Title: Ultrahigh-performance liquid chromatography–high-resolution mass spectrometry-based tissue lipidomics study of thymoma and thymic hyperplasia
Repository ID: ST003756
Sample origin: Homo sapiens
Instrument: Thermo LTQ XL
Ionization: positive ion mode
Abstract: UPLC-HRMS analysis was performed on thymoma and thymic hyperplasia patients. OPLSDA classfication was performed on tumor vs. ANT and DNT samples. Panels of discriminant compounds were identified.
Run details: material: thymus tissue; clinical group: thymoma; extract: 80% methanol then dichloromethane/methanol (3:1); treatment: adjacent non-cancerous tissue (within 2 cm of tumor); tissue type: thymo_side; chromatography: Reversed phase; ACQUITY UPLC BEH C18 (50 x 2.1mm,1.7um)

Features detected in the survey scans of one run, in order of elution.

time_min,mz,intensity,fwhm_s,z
1.06,428.373,7.0e4,6,1
1.06,270.309,2.7e4,11,1
1.06,340.393,2.2e4,12,1
1.06,399.394,2.1e4,7,-
1.06,382.331,1.6e4,30,1
1.06,113.107,1.3e4,19,-
1.06,898.601,1.2e4,7,2
1.06,294.279,7.4e3,8,-
1.06,942.626,6.9e3,6,2
1.06,920.611,6.5e3,9,2
1.06,667.476,6.0e3,6,2
1.06,380.352,5.8e3,13,-
1.07,549.570,4.1e4,5,1
1.07,496.419,2.3e4,7,1
1.07,270.326,1.7e4,9,-
1.07,540.446,1.6e4,8,1
1.07,876.586,1.3e4,7,2
1.07,645.464,1.1e4,5,2
1.07,623.450,1.1e4,7,2
1.07,270.294,9.0e3,7,-
1.07,660.590,8.9e3,4,-
1.07,411.393,7.9e3,9,-
1.07,711.503,7.4e3,5,2
1.07,366.336,7.1e3,9,-
1.07,270.340,6.4e3,6,-
1.09,279.178,5.1e4,6,-
1.09,535.518,3.2e4,4,-
1.09,452.393,2.2e4,9,1
1.09,269.227,5.6e3,5,-
1.11,408.367,2.1e4,10,-
1.11,198.107,1.4e4,5,-
1.11,431.383,1.4e4,18,-
1.11,832.561,1.0e4,10,2
1.11,854.573,8.6e3,7,2
1.11,579.425,6.4e3,5,2
1.12,511.518,2.0e4,4,-
1.12,338.378,9.7e3,13,-
1.12,568.425,8.8e3,10,-
1.12,854.589,6.1e3,5,-
1.12,372.347,5.7e3,7,-
1.14,462.393,1.5e4,6,1
1.14,810.548,1.0e4,11,-
1.14,376.318,9.0e3,18,-
1.14,655.632,9.0e3,6,-
1.14,622.405,8.1e3,9,-
1.14,597.513,7.1e3,4,-
1.14,846.675,6.0e3,8,1
1.14,227.212,5.9e3,8,-
1.15,273.290,1.3e4,6,-
1.15,354.409,1.3e4,15,-
1.15,350.254,8.9e3,9,-
1.15,788.531,7.0e3,8,-
1.15,378.409,7.0e3,6,-
1.15,569.430,6.3e3,7,-
1.15,966.405,6.2e3,19,-
1.15,864.303,6.0e3,9,-
1.17,585.532,4.9e4,8,1
1.17,105.042,4.6e4,8,-
1.17,665.575,3.6e4,8,1
1.17,327.337,2.5e4,8,1
1.17,398.435,1.6e4,6,1
1.17,320.235,1.6e4,8,-
1.17,364.341,1.2e4,10,-
1.17,549.408,1.2e4,11,1
1.17,723.162,8.9e3,7,2
1.17,429.515,8.7e3,11,-
1.17,679.518,8.6e3,8,-
1.17,830.552,7.6e3,12,-
1.17,567.418,7.4e3,5,-
1.17,486.408,7.1e3,8,-
1.17,814.555,6.8e3,5,-
1.17,799.936,6.5e3,27,-
1.17,410.245,6.1e3,10,-
1.17,902.768,5.9e3,8,-
1.17,439.426,5.7e3,8,-
1.17,408.315,5.4e3,6,-
1.17,408.334,5.3e3,13,-
1.19,623.529,4.4e4,8,1
1.19,352.393,3.0e4,8,1
1.19,631.524,1.5e4,7,1
1.19,199.986,1.3e4,11,-
1.19,912.795,1.2e4,8,1
1.19,918.743,1.1e4,7,1
1.19,438.239,9.4e3,11,-
1.19,258.279,8.5e3,8,-
1.19,398.248,7.3e3,11,-
1.19,338.333,6.9e3,33,-
1.19,788.545,6.8e3,6,1
1.19,785.502,6.5e3,8,-
1.19,140.889,6.2e3,8,-
1.19,693.570,6.2e3,8,-
1.19,637.473,5.6e3,8,-
1.19,766.519,5.6e3,11,2
1.20,917.785,6.1e4,7,1
1.20,366.231,5.5e4,11,1
1.20,647.502,3.6e4,8,1
1.20,458.304,3.1e4,12,-
1.20,198.113,1.8e4,7,-
1.20,386.326,1.7e4,8,1
1.20,424.281,1.6e4,8,-
1.20,928.772,1.5e4,7,1
1.20,532.227,1.2e4,11,-
1.20,667.596,1.1e4,6,-
1.20,282.267,1.0e4,8,-
1.20,288.287,9.9e3,7,-
1.20,863.793,9.5e3,6,-
1.20,651.523,8.5e3,7,-
1.20,682.517,7.7e3,8,1
1.20,828.536,6.4e3,12,-
1.20,534.436,6.1e3,7,-
1.20,434.359,5.7e3,8,-
1.20,144.080,5.2e3,5,-
1.20,769.664,5.2e3,7,-
1.22,688.368,4.3e4,8,1
1.22,282.285,4.0e4,10,1
1.22,282.273,3.8e4,9,1
1.22,563.566,3.3e4,9,1
1.22,563.532,3.2e4,7,1
1.22,433.284,1.5e4,7,-
1.22,472.356,1.2e4,15,-
1.22,173.132,9.0e3,8,-
1.22,1198.026,9.0e3,5,1
1.22,767.685,8.9e3,11,1
1.22,913.752,8.7e3,5,-
1.22,282.262,7.4e3,7,-
1.22,811.049,6.8e3,10,-
1.22,572.441,6.3e3,9,-
1.22,920.686,6.3e3,4,-
1.23,344.261,1.7e4,5,-
1.23,563.522,1.0e4,9,-
1.23,282.293,9.9e3,8,-
1.23,282.300,8.0e3,9,-
1.23,199.989,7.4e3,7,-
1.23,283.289,6.7e3,7,-
1.23,366.409,6.2e3,6,-
1.23,563.611,5.3e3,8,-
1.23,789.667,5.2e3,12,-
1.23,587.384,5.2e3,11,-
1.25,444.361,1.3e4,15,-
1.25,491.338,1.1e4,5,1
1.25,308.295,9.3e3,11,-
1.25,589.564,7.3e3,8,1
1.25,602.461,6.7e3,9,-
1.25,665.617,5.4e3,10,-
1.26,296.295,3.1e4,10,-
1.26,412.377,1.6e4,34,1
1.26,459.307,6.1e3,13,-
1.26,835.589,5.3e3,8,-
1.28,546.436,5.3e4,6,1
1.28,339.345,1.6e4,39,-
1.28,320.315,6.7e3,7,-
1.31,316.309,4.2e4,10,2
1.31,628.193,2.3e4,7,1
1.31,631.609,6.7e3,7,1
1.33,356.279,1.7e4,7,-
1.33,474.312,1.3e4,6,1
1.33,310.310,1.2e4,9,-
1.35,408.383,1.2e4,10,-
1.35,286.253,1.0e4,9,-
1.35,674.454,1.0e4,8,1
1.35,769.544,9.0e3,5,2
1.35,678.469,8.7e3,12,1
1.35,502.343,6.1e3,7,-
1.36,466.328,4.3e4,6,1
1.36,467.456,1.5e4,6,1
1.36,334.310,1.3e4,10,1
1.36,342.336,5.7e3,11,-
1.36,792.059,5.3e3,8,2
1.38,725.519,1.2e4,10,2
1.38,747.532,9.7e3,7,2
1.38,384.337,8.9e3,12,-
1.38,426.357,8.1e3,6,-
1.38,700.555,6.4e3,7,-
1.40,409.331,6.0e4,6,1
1.41,579.580,7.0e3,5,-
1.41,456.403,6.7e3,9,-
1.41,656.528,5.6e3,7,-
1.41,454.388,5.2e3,9,-
1.43,703.506,1.4e4,9,2
1.45,170.066,4.9e4,295,-
1.45,681.493,1.7e4,8,2
1.45,394.367,9.2e3,16,1
1.47,566.385,1.8e4,6,1
1.47,126.055,8.0e3,16,-
1.48,368.425,2.5e4,8,1
1.48,659.481,1.9e4,7,2
1.48,716.399,1.6e4,8,1
1.48,744.430,1.2e4,7,1
1.50,790.558,3.2e4,18,1
1.50,328.321,6.3e3,7,-
1.52,324.326,5.5e4,6,1
1.52,637.467,2.1e4,6,2
1.54,439.424,5.7e3,7,-
1.55,615.454,1.5e4,8,2
1.55,540.424,1.5e4,8,1
1.55,816.573,9.5e3,25,1
1.57,565.566,4.4e4,6,1
1.57,512.394,3.6e4,6,1
1.57,382.440,9.6e3,8,-
1.57,621.628,9.4e3,6,1
1.57,384.356,8.2e3,20,-
1.57,447.325,7.0e3,6,-
1.57,445.366,6.4e3,10,-
1.59,122.096,2.7e4,183,-
1.59,301.321,2.0e4,6,-
1.59,684.628,1.5e4,5,1
1.59,814.556,9.1e3,27,-
1.59,524.451,5.5e3,8,-
1.61,710.643,1.4e4,7,1
1.61,549.407,6.6e3,9,1
1.61,646.357,6.4e3,7,-
1.61,384.337,5.9e3,14,1
1.62,591.582,5.9e4,9,1
1.62,425.305,5.1e4,6,1
1.62,332.292,1.2e4,7,-
1.62,199.981,6.3e3,22,-
1.64,647.644,2.1e4,18,1
1.64,340.393,2.1e4,7,1
1.64,571.428,1.1e4,7,2
1.64,394.262,1.1e4,7,-
1.64,547.456,1.1e4,7,1
1.66,672.373,9.0e3,6,1
1.67,100.112,7.4e3,32,-
1.69,788.542,1.8e4,18,1
1.69,549.414,9.9e3,6,2
1.71,484.399,6.0e4,5,1
1.71,456.440,3.8e4,6,1
1.71,288.269,3.2e4,7,1
1.71,413.265,8.7e3,21,-
1.73,336.326,4.7e4,8,-
1.73,565.402,1.1e4,9,1
1.76,645.628,1.4e4,8,1
1.76,527.402,1.0e4,8,2
1.76,267.765,5.6e3,7,-
1.76,388.341,5.6e3,7,-
1.78,326.342,5.8e4,11,1
1.78,198.109,8.2e3,22,-
1.78,992.744,6.4e3,9,1
1.78,337.329,6.0e3,8,-
1.80,336.312,6.7e3,9,-
1.80,371.315,6.6e3,9,-
1.83,505.388,7.4e3,9,2
1.83,429.372,7.3e3,11,1
1.83,423.346,5.8e3,8,-
1.83,483.375,5.7e3,8,2
1.85,479.372,4.4e4,7,1
1.87,436.341,2.8e4,58,-
1.87,524.429,1.8e4,7,1
1.87,948.717,6.8e3,7,1
1.87,199.985,5.3e3,8,-
1.88,544.417,4.3e4,7,1
1.88,368.424,1.4e4,10,1
1.88,355.368,9.3e3,25,1
1.88,518.171,9.0e3,7,-
1.88,546.520,7.3e3,12,1
1.88,259.966,5.8e3,128,-
1.90,205.075,8.5e3,162,-
1.92,437.344,6.0e3,57,-
1.92,904.691,5.6e3,8,1
1.94,407.385,8.3e3,7,-
1.96,434.304,1.2e4,10,1
1.96,384.359,5.6e3,32,-
1.99,538.390,7.7e3,11,-
1.99,860.664,6.6e3,7,1
2.01,490.344,4.4e4,6,1
2.01,125.107,3.1e4,238,-
2.01,473.316,9.6e3,7,1
2.01,460.268,6.0e3,37,-
2.03,934.639,1.2e4,11,1
2.04,538.144,5.6e4,9,1
2.04,125.986,5.2e4,186,-
2.04,134.986,8.1e3,65,-
2.06,123.055,5.6e4,353,-
2.08,816.638,7.5e3,9,1
2.08,198.113,7.3e3,14,-
2.08,508.434,7.0e3,12,1
2.10,463.376,7.1e3,13,1
2.12,436.413,1.0e4,6,1
2.12,772.612,8.9e3,9,1
2.15,542.430,1.7e4,10,1
2.15,152.070,7.7e3,44,-
2.19,251.144,1.1e4,282,-
2.21,435.346,2.1e4,8,-
2.21,495.487,8.2e3,9,-
2.21,340.357,6.8e3,13,1
2.21,102.126,6.1e3,4,-
2.22,728.586,9.2e3,8,1
2.24,250.956,5.6e4,235,-
2.24,480.403,5.6e3,9,-
2.26,114.066,1.7e4,289,-
2.26,371.399,8.8e3,8,-
2.26,231.971,6.1e3,80,-
2.26,324.217,5.4e3,46,-
2.29,104.070,1.2e4,47,-
2.29,684.560,7.2e3,10,1
2.29,199.981,5.4e3,31,-
2.31,110.060,7.7e3,44,-
2.31,198.113,7.4e3,10,-
2.33,151.035,2.5e4,69,-
2.33,184.073,2.3e4,48,-
2.37,142.026,1.7e4,146,-
2.37,410.317,6.5e3,9,-
2.40,640.534,6.5e3,10,1
2.42,116.081,6.2e3,66,-
2.42,488.393,6.2e3,20,1
2.44,516.424,7.0e3,10,1
2.49,352.357,3.1e4,9,1
2.49,457.435,8.5e3,39,-
2.49,818.588,8.2e3,39,1
2.51,171.992,1.0e4,59,-
2.51,596.508,6.2e3,9,1
2.53,410.471,1.1e4,15,1
2.56,772.547,1.3e4,12,1
2.56,198.109,7.0e3,16,-
2.56,338.327,5.9e3,6,1
2.58,340.321,1.4e4,8,1
2.58,384.339,7.0e3,12,-
2.58,366.322,5.8e3,9,-
2.60,649.660,4.4e4,6,1
2.60,360.323,1.1e4,10,1
2.60,384.336,8.6e3,20,1
2.62,312.326,1.8e4,10,-
2.62,422.293,1.0e4,10,1
2.62,514.366,6.9e3,11,1
2.62,552.481,5.9e3,8,1
2.65,338.328,5.6e3,7,-
2.67,407.352,4.1e4,7,1
2.67,383.400,2.5e4,26,1
2.67,484.471,1.9e4,19,1
2.69,198.111,7.2e3,26,-
2.78,102.128,1.0e4,9,-
2.78,480.403,5.3e3,16,1
2.80,267.983,1.1e4,175,-
2.80,774.562,5.8e3,16,-
2.83,642.435,2.1e4,10,1
2.85,670.466,1.7e4,11,1
2.89,218.139,6.8e3,24,-
2.89,199.985,5.3e3,15,-
2.90,102.128,1.1e4,8,-
2.90,384.338,8.7e3,30,1
2.90,447.382,6.6e3,12,-
2.94,816.573,7.1e3,16,1
2.94,168.123,6.4e3,23,-
2.94,698.496,5.9e3,10,1
2.96,354.373,3.9e4,9,1
2.96,225.149,9.1e3,207,-
2.99,445.366,5.6e3,12,1
3.01,772.546,1.2e4,19,-
3.01,488.393,5.5e3,9,-
3.03,516.424,5.6e3,8,-
3.05,415.356,1.5e4,9,1
3.05,434.374,1.3e4,13,1
3.05,433.366,7.8e3,11,-
3.05,429.415,6.2e3,25,-
3.12,114.091,8.9e3,14,-
3.14,113.107,2.9e4,263,-
3.14,115.123,2.5e4,15,-
3.14,265.008,1.1e4,173,-
3.14,116.107,5.4e3,37,-
3.15,798.562,6.5e3,49,-
3.21,238.144,4.3e4,286,-
3.21,130.159,3.1e4,251,-
3.21,109.076,1.3e4,86,-
3.21,130.086,7.7e3,72,-
3.23,384.355,1.1e4,10,-
3.23,198.116,7.1e3,16,-
3.23,429.393,6.4e3,5,1
3.24,508.434,8.6e3,13,1
3.30,429.419,6.3e3,50,-
3.33,612.162,2.1e4,12,1
3.44,144.102,8.9e3,58,-
3.46,556.529,7.1e3,12,1
3.48,384.336,1.2e4,35,-
3.52,195.123,8.2e3,154,-
3.53,198.113,7.4e3,16,-
3.59,172.133,6.3e3,10,-
3.62,698.500,6.7e4,9,1
3.64,120.044,1.1e4,173,-
3.66,242.175,7.7e3,91,-
3.68,123.091,7.2e3,13,-
3.70,429.391,6.3e3,18,-
3.75,442.353,9.3e3,9,-
3.82,492.440,2.2e4,11,1
3.82,915.739,6.0e3,8,1
3.84,447.382,1.8e4,8,-
3.84,469.364,1.6e4,8,1
3.87,556.528,1.3e4,10,1
3.87,199.979,5.8e3,15,-
3.91,451.378,3.2e4,7,-
3.94,453.333,1.3e4,8,1
3.94,199.982,5.6e3,4,-
3.96,774.562,8.4e3,25,1
3.96,198.111,7.4e3,16,-
3.96,504.440,6.1e3,7,1
4.03,427.356,5.6e3,16,-
4.05,452.384,1.3e4,67,-
4.05,180.102,5.8e3,25,-
4.07,429.396,8.4e3,11,-
4.10,800.578,1.3e4,16,-
4.10,429.415,1.2e4,7,-
